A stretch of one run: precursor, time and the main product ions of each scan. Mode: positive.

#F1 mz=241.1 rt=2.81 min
[52.8,4], [127.0,4], [154.1,4], [163.0,32],
[166.0,4], [167.1,4], [170.0,4], [179.1,5],
[181.0,12], [212.1,4], [223.1,6], [237.1,4],
[241.1,100], [241.2,5]

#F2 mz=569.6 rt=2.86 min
[150.1,31], [241.1,13], [256.6,28], [309.1,12],
[386.2,13], [432.7,16], [491.2,14], [491.7,28],
[548.7,13], [560.0,13], [562.7,14], [565.6,12],
[566.8,19], [569.7,100]

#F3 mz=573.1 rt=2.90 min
[393.6,15], [443.1,15], [477.2,13], [491.2,25],
[491.7,33], [492.2,16], [492.7,13], [563.2,14],
[569.7,61], [570.2,100], [570.7,52], [571.2,16],
[572.8,75], [573.3,40]

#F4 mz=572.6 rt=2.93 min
[150.1,55], [245.2,18], [256.6,17], [279.1,17],
[308.1,24], [432.7,30], [491.2,34], [491.7,23],
[492.2,17], [569.7,100], [570.2,62], [570.7,78],
[572.8,74], [572.8,19]

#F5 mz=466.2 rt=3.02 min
[158.1,4], [227.1,8], [293.2,4], [319.2,4],
[337.3,15], [338.3,6], [412.3,100], [413.3,28],
[414.3,4], [430.3,53], [431.3,19], [448.3,14],
[449.3,6], [466.3,4]

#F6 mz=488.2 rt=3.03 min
[140.9,8], [141.5,7], [145.0,9], [155.0,8],
[217.2,8], [360.7,9], [413.3,9], [414.3,23],
[419.4,8], [462.4,9], [470.3,10], [477.7,8],
[483.9,8], [488.3,100]

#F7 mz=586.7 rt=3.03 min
[150.1,22], [208.1,12], [270.6,10], [308.1,10],
[344.6,10], [393.2,10], [491.2,25], [492.2,16],
[505.2,14], [583.8,100], [584.3,54], [584.8,27],
[586.3,10], [586.8,45]

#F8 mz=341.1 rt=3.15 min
[151.0,7], [184.0,6], [213.1,8], [240.2,30],
[241.0,7], [263.1,7], [266.1,6], [272.1,6],
[283.1,6], [309.6,7], [331.1,6], [331.2,6],
[341.0,6], [341.2,100]

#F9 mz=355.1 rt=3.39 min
[83.4,9], [206.1,9], [220.9,10], [241.1,9],
[251.1,15], [278.3,9], [279.2,16], [288.9,16],
[295.0,10], [295.2,9], [311.9,11], [327.2,9],
[355.2,100], [355.4,10]

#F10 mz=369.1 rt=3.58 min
[101.0,7], [201.6,7], [202.1,7], [241.1,7],
[243.1,7], [247.0,8], [251.1,18], [252.1,8],
[268.3,13], [278.4,7], [303.5,7], [312.0,7],
[338.1,9], [369.2,100]

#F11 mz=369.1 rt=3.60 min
[100.1,3], [140.1,5], [140.9,3], [180.0,3],
[185.0,3], [241.1,3], [251.1,13], [252.1,5],
[274.1,4], [291.1,3], [333.2,3], [358.3,3],
[367.3,3], [369.2,100]

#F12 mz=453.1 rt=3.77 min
[107.1,4], [146.5,4], [191.1,4], [216.9,4],
[267.3,4], [281.1,4], [285.2,4], [285.9,6],
[295.9,4], [436.3,4], [450.7,5], [451.1,7],
[453.2,100], [453.2,10]

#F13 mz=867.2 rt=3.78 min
[270.0,6], [285.1,5], [297.1,5], [424.5,6],
[437.2,11], [453.2,100], [454.2,23], [455.2,6],
[466.0,5], [746.4,6], [773.3,5], [790.7,6],
[805.4,6], [828.5,6]

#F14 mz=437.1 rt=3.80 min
[144.1,4], [145.1,4], [156.8,3], [300.6,4],
[318.2,3], [339.9,3], [346.9,3], [376.5,3],
[399.4,3], [425.8,4], [428.2,5], [435.3,5],
[437.2,100], [437.3,5]

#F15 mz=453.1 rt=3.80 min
[60.1,6], [161.1,6], [175.4,7], [197.1,7],
[285.3,6], [295.1,8], [365.9,6], [378.3,7],
[387.8,6], [413.7,7], [425.7,6], [451.1,8],
[453.2,100], [453.3,8]

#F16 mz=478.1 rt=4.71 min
[181.1,7], [239.1,7], [322.1,6], [354.0,7],
[372.0,8], [386.9,8], [388.9,8], [405.5,9],
[423.2,7], [428.0,6], [441.3,7], [475.3,6],
[476.3,11], [478.2,100]

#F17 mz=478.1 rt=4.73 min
[221.1,3], [223.9,3], [241.1,4], [260.9,3],
[278.1,3], [313.3,3], [332.0,4], [341.0,4],
[418.9,3], [422.9,3], [441.0,3], [443.8,3],
[469.1,5], [478.2,100]

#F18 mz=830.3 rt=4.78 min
[133.0,2], [268.1,2], [288.2,2], [452.2,4],
[470.2,5], [552.3,2], [593.3,2], [646.3,5],
[713.4,3], [731.4,6], [732.4,2], [744.7,2],
[785.4,3], [830.5,100]

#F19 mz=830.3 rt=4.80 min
[401.3,2], [452.2,4], [553.3,3], [646.3,3],
[647.4,3], [713.4,6], [714.4,3], [714.4,2],
[731.4,7], [732.4,3], [733.4,2], [809.5,2],
[830.4,2], [830.5,100]

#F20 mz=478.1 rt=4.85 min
[166.0,1], [288.2,1], [322.9,1], [365.9,1],
[387.1,1], [388.2,1], [403.1,1], [405.2,1],
[428.2,1], [429.2,1], [441.3,1], [472.7,1],
[478.2,1], [478.2,100]

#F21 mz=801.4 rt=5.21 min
[133.0,8], [502.5,9], [535.7,8], [617.3,9],
[633.0,7], [666.3,7], [674.7,7], [677.4,7],
[699.7,7], [708.4,7], [712.5,9], [756.4,8],
[797.5,7], [801.5,100]

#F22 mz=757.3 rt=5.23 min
[266.0,5], [270.0,6], [360.3,6], [388.9,5],
[631.4,6], [643.6,5], [646.4,5], [649.9,5],
[664.9,6], [680.8,5], [683.8,5], [689.1,5],
[757.5,100], [757.6,7]

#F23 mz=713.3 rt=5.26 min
[156.9,3], [376.2,3], [397.8,3], [416.9,3],
[420.0,4], [427.4,3], [567.3,3], [579.7,3],
[597.9,3], [609.7,3], [623.1,4], [642.9,3],
[675.3,3], [713.4,100]

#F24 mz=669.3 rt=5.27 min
[55.6,7], [226.9,8], [243.1,7], [318.8,6],
[334.9,8], [343.1,6], [392.2,6], [441.3,7],
[460.8,7], [517.2,8], [566.9,7], [645.0,7],
[668.9,9], [669.4,100]

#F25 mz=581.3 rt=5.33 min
[125.1,7], [155.1,5], [198.9,5], [221.1,5],
[268.2,5], [288.9,5], [311.0,5], [338.2,5],
[367.3,7], [481.1,7], [503.2,5], [564.7,5],
[581.4,100], [581.5,5]

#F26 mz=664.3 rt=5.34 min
[95.2,19], [151.0,19], [277.2,30], [366.3,16],
[383.1,21], [525.2,15], [591.3,19], [605.2,16],
[614.1,15], [639.4,16], [645.7,19], [647.4,44],
[648.5,15], [664.5,100]

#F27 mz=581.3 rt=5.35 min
[135.0,2], [243.1,2], [259.1,2], [284.9,2],
[331.2,2], [338.3,2], [349.1,2], [362.9,2],
[371.2,2], [538.7,2], [561.4,2], [578.4,2],
[579.1,2], [581.4,100]

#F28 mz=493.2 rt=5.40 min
[219.5,4], [223.1,4], [259.0,4], [260.1,4],
[288.9,12], [384.4,5], [395.9,4], [408.0,4],
[414.1,4], [415.2,4], [419.9,4], [440.2,4],
[491.3,4], [493.3,100]

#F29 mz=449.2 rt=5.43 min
[181.0,4], [199.1,11], [206.1,4], [219.1,5],
[299.2,4], [335.9,5], [343.5,5], [381.1,6],
[392.5,5], [399.5,6], [430.2,4], [442.2,9],
[449.2,5], [449.3,100]

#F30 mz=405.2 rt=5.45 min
[117.8,6], [124.2,5], [139.1,5], [156.1,5],
[165.8,7], [282.9,5], [313.2,5], [320.6,7],
[348.9,5], [354.9,6], [376.9,5], [403.3,5],
[405.2,5], [405.3,100]

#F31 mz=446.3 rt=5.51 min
[127.0,31], [163.3,27], [215.1,25], [315.2,30],
[319.1,29], [337.2,37], [383.2,32], [402.2,23],
[419.2,25], [427.1,23], [429.3,23], [429.4,24],
[437.2,29], [446.4,100]

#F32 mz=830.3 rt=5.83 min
[371.2,5], [424.9,5], [452.2,9], [547.4,5],
[552.3,5], [555.1,5], [617.0,5], [651.3,5],
[708.2,5], [727.8,5], [738.2,5], [747.9,5],
[770.8,5], [830.5,100]

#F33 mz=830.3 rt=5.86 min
[220.9,5], [329.2,6], [420.7,5], [465.6,6],
[646.3,13], [647.3,6], [672.6,6], [730.3,5],
[731.4,10], [732.4,5], [738.7,5], [821.0,6],
[830.5,100], [830.7,5]

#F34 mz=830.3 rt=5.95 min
[159.0,5], [227.0,5], [353.1,5], [452.2,5],
[648.4,6], [701.9,5], [708.4,5], [708.8,5],
[714.4,7], [715.4,6], [719.3,5], [733.4,5],
[779.2,5], [830.5,100]

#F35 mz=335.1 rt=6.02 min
[182.1,11], [202.7,12], [204.9,9], [205.1,12],
[227.0,12], [250.0,12], [263.1,10], [263.9,10],
[299.1,9], [313.2,9], [333.1,9], [333.2,9],
[335.1,100], [335.2,20]

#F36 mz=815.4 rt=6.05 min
[74.4,7], [242.9,6], [273.1,8], [304.2,6],
[409.0,7], [439.2,6], [540.8,7], [650.8,6],
[719.2,7], [741.2,7], [749.9,6], [771.0,7],
[775.0,7], [815.5,100]

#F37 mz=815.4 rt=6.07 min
[135.1,6], [199.1,6], [329.2,5], [551.3,8],
[565.1,5], [686.4,6], [725.8,5], [740.9,5],
[745.1,5], [753.9,6], [758.2,5], [775.3,6],
[812.3,5], [815.5,100]

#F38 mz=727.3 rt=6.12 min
[203.0,5], [227.1,4], [232.0,4], [302.9,4],
[329.2,4], [383.2,5], [649.4,4], [663.9,6],
[675.9,4], [683.6,4], [711.1,4], [723.5,4],
[724.5,4], [727.5,100]

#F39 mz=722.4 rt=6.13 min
[48.6,53], [209.1,75], [243.9,54], [246.0,71],
[247.2,69], [255.9,78], [293.0,56], [331.2,57],
[444.1,71], [449.4,68], [591.8,57], [606.7,54],
[633.9,58], [722.5,100]

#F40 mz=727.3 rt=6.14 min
[135.1,2], [159.0,4], [183.1,2], [283.1,2],
[375.1,2], [402.3,2], [593.3,2], [615.0,2],
[664.9,2], [676.4,2], [719.0,2], [727.0,2],
[727.5,100], [727.7,2]

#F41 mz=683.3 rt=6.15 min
[139.4,4], [214.1,3], [244.0,3], [263.1,3],
[346.9,4], [425.2,3], [454.8,3], [548.8,3],
[561.3,3], [653.4,3], [683.3,3], [683.4,100],
[683.5,6], [683.6,3]

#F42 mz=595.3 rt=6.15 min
[156.1,6], [170.1,7], [277.0,7], [301.1,6],
[315.2,5], [340.6,6], [408.8,8], [432.8,5],
[449.2,5], [460.9,6], [517.4,6], [547.1,7],
[595.4,100], [595.4,15]

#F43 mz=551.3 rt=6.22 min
[156.1,4], [215.1,3], [229.1,2], [288.2,3],
[331.2,3], [341.2,2], [358.8,3], [393.2,3],
[418.9,4], [431.2,3], [492.1,2], [527.0,3],
[549.2,2], [551.4,100]

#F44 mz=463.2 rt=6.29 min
[135.1,3], [135.8,3], [156.1,4], [219.1,5],
[236.1,3], [304.7,3], [377.2,8], [393.4,3],
[415.2,3], [435.3,3], [460.3,3], [460.4,3],
[461.4,4], [463.3,100]

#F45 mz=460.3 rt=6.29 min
[127.0,32], [134.1,48], [135.1,35], [141.1,35],
[219.1,36], [255.1,33], [263.1,37], [299.8,33],
[315.2,32], [349.2,32], [369.2,33], [377.2,43],
[460.4,100], [460.5,34]

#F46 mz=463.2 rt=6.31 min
[117.7,2], [141.1,2], [142.1,2], [151.8,2],
[219.1,4], [352.2,2], [377.2,5], [382.4,3],
[386.2,3], [397.0,2], [424.2,4], [460.4,16],
[461.4,9], [463.3,100]

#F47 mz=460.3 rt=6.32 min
[129.0,10], [156.1,13], [232.1,12], [236.1,11],
[312.5,11], [315.2,14], [347.2,10], [377.2,14],
[391.2,11], [404.8,12], [419.2,12], [433.2,16],
[460.3,14], [460.4,100]

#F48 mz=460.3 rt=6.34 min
[156.1,7], [216.1,5], [228.9,5], [254.0,6],
[291.2,5], [315.2,7], [354.0,6], [397.5,6],
[404.5,5], [419.2,5], [439.2,5], [441.3,8],
[458.7,5], [460.4,100]

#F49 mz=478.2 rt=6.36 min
[240.1,7], [285.6,7], [298.3,7], [303.0,6],
[400.2,7], [401.9,7], [407.2,6], [409.8,7],
[417.5,7], [419.3,8], [430.0,7], [434.3,19],
[449.3,13], [478.3,100]

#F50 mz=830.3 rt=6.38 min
[108.0,5], [227.0,7], [320.2,5], [334.2,4],
[343.2,5], [452.2,7], [470.2,5], [646.3,14],
[647.4,5], [692.4,4], [769.2,5], [797.2,5],
[822.7,6], [830.5,100]

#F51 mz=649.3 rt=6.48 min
[163.1,10], [220.9,12], [278.2,8], [305.0,9],
[326.3,11], [406.0,10], [425.9,10], [534.9,9],
[545.6,10], [554.2,9], [571.9,10], [641.8,9],
[649.1,9], [649.4,100]

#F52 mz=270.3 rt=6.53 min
[99.0,5], [156.0,5], [177.0,8], [179.1,6],
[223.2,9], [249.7,10], [251.1,6], [254.2,5],
[262.7,8], [270.2,6], [270.3,6], [270.3,100]

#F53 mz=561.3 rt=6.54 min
[159.0,7], [276.7,7], [288.9,6], [289.9,5],
[359.2,6], [388.9,6], [389.2,7], [424.9,8],
[462.8,6], [508.9,7], [521.3,6], [561.0,7],
[561.1,5], [561.4,100]

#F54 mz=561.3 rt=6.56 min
[153.7,5], [304.2,6], [305.2,6], [340.5,6],
[382.9,6], [441.2,7], [464.8,5], [477.3,6],
[481.8,6], [511.8,6], [521.2,5], [561.3,7],
[561.4,100], [561.5,7]

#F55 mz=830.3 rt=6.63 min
[452.2,2], [470.2,2], [552.3,1], [646.3,4],
[647.3,3], [651.3,1], [708.4,2], [709.4,1],
[713.4,1], [714.4,2], [731.4,4], [732.4,1],
[733.4,1], [830.5,100]

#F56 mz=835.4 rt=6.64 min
[452.2,5], [454.2,4], [471.2,3], [647.4,9],
[648.4,4], [686.4,4], [710.4,4], [714.4,5],
[733.4,7], [830.5,7], [831.5,100], [832.5,71],
[833.5,20], [835.5,4]

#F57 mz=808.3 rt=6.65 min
[227.0,12], [228.1,21], [238.2,12], [262.1,40],
[331.2,17], [331.2,52], [333.2,11], [359.2,26],
[360.2,10], [444.3,49], [445.3,14], [543.3,16],
[805.5,11], [808.5,100]

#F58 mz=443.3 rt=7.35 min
[306.1,9], [330.2,8], [337.0,8], [343.2,9],
[343.4,7], [344.0,7], [375.9,7], [419.9,7],
[429.7,8], [440.3,8], [441.3,8], [441.4,8],
[443.2,9], [443.3,100]

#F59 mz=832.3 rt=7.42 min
[648.4,6], [649.4,2], [696.9,1], [708.4,2],
[709.4,1], [715.4,3], [716.4,2], [716.9,1],
[733.4,3], [734.4,4], [735.4,2], [830.3,1],
[832.5,100], [832.6,2]

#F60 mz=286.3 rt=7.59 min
[175.0,4], [189.7,3], [215.1,3], [218.1,3],
[220.1,3], [220.9,6], [254.6,3], [259.8,4],
[268.3,7], [284.3,12], [286.1,3], [286.2,3],
[286.3,100], [286.4,3]

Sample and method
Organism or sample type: Cyanobacteria
MS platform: maXis
Study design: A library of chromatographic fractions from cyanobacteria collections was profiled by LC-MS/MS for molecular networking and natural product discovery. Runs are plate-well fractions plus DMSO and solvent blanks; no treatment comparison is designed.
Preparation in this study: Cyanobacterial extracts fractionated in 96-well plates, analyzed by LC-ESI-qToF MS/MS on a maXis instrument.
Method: LC-ESI-qToF MS/MS, maXis
Dataset: Cyanobacteria
